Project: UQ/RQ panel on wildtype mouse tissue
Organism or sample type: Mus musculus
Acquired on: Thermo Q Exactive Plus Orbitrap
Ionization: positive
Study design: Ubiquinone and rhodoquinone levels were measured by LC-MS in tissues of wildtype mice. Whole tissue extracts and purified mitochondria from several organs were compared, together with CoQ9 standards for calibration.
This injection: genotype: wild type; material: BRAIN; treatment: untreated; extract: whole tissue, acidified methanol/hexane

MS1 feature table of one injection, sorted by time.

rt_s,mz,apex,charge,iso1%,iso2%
74,796.033,3.0e4,-,-,-
74,780.029,2.3e4,-,-,-
74,847.494,2.2e4,-,-,-
74,912.563,2.6e4,-,-,-
74,856.532,3.7e4,-,-,-
74,807.562,3.3e4,-,-,-
74,877.510,3.1e4,-,-,-
75,797.576,3.1e4,-,-,-
75,783.524,2.5e4,-,-,-
75,866.449,3.8e4,-,-,-
76,856.515,3.8e4,-,-,-
76,776.795,4.4e4,-,-,-
76,832.244,2.4e4,-,-,-
76,792.044,2.4e4,-,-,-
76,821.506,2.4e4,-,-,-
76,701.533,3.1e4,-,-,-
76,782.558,3.8e4,-,-,-
76,832.490,5.1e4,-,-,-
76,736.575,2.7e4,-,-,-
77,883.538,3.9e4,-,-,-
77,858.507,3.1e4,-,-,-
77,807.562,3.8e4,-,-,-
77,859.523,2.6e4,-,-,-
77,864.523,2.4e4,-,-,-
77,763.592,3.3e4,-,-,-
78,893.503,2.6e4,-,-,-
78,605.544,6.5e4,-,-,-
78,856.503,3.9e4,-,-,-
78,676.523,2.8e4,-,-,-
78,756.575,3.6e4,-,-,-
78,845.489,2.2e4,-,-,-
79,828.507,4.6e4,-,-,-
79,688.536,3.1e4,-,-,-
79,892.501,3.0e4,-,-,-
79,756.558,2.5e4,-,-,-
79,806.563,7.4e4,-,-,-
79,744.332,3.5e4,-,-,-
79,908.520,2.8e4,-,-,-
79,832.503,4.4e4,-,-,-
79,844.468,3.3e4,-,-,-
79,808.599,7.3e4,-,-,-
79,857.524,2.4e4,-,-,-
80,838.513,4.5e4,-,-,-
80,846.477,3.6e4,-,-,-
80,783.556,2.4e4,-,-,-
80,762.593,8.0e4,-,-,-
80,881.513,4.7e4,-,-,-
80,892.490,2.9e4,-,-,-
80,821.509,2.2e4,-,-,-
80,911.561,4.3e4,-,-,-
80,892.495,3.1e4,-,-,-
81,832.484,4.8e4,-,-,-
81,844.484,3.4e4,-,-,-
81,838.532,2.6e4,-,-,-
81,756.559,2.6e4,-,-,-
81,867.477,2.4e4,-,-,-
81,797.574,3.2e4,-,-,-
82,806.555,8.1e4,-,-,-
82,672.522,2.4e4,-,-,-
82,928.778,3.9e4,-,-,-
82,866.471,2.6e4,-,-,-
82,820.521,3.8e4,-,-,-
82,861.517,2.6e4,-,-,-
82,881.511,4.3e4,-,-,-
82,772.567,4.2e4,-,-,-
82,809.605,4.0e4,-,-,-
82,928.754,3.2e4,-,-,-
82,817.536,3.1e4,-,-,-
82,869.478,2.9e4,-,-,-
82,821.625,2.6e4,-,-,-
82,783.525,2.4e4,-,-,-
83,837.525,5.7e4,-,-,-
83,776.794,4.8e4,-,-,-
83,828.513,4.6e4,-,-,-
83,844.501,3.6e4,-,-,-
83,822.500,2.8e4,-,-,-
83,858.509,3.9e4,-,-,-
83,911.568,3.8e4,-,-,-
83,855.568,3.4e4,-,-,-
83,900.548,2.2e4,-,-,-
83,807.584,4.3e4,-,-,-
83,832.499,5.2e4,-,-,-
83,856.510,4.2e4,-,-,-
83,908.529,3.0e4,-,-,-
83,821.519,3.0e4,-,-,-
83,872.485,2.3e4,-,-,-
83,892.506,2.4e4,-,-,-
83,902.574,2.3e4,-,-,-
83,847.494,2.2e4,-,-,-
84,776.323,7.2e4,-,-,-
84,780.030,2.3e4,-,-,-
84,844.467,3.1e4,-,-,-
84,820.621,4.9e4,-,-,-
84,869.484,2.4e4,-,-,-
84,756.560,2.4e4,-,-,-
84,829.514,2.2e4,-,-,-
84,708.507,3.2e4,-,-,-
84,893.502,2.3e4,-,-,-
85,821.623,2.6e4,-,-,-
85,736.575,2.4e4,-,-,-
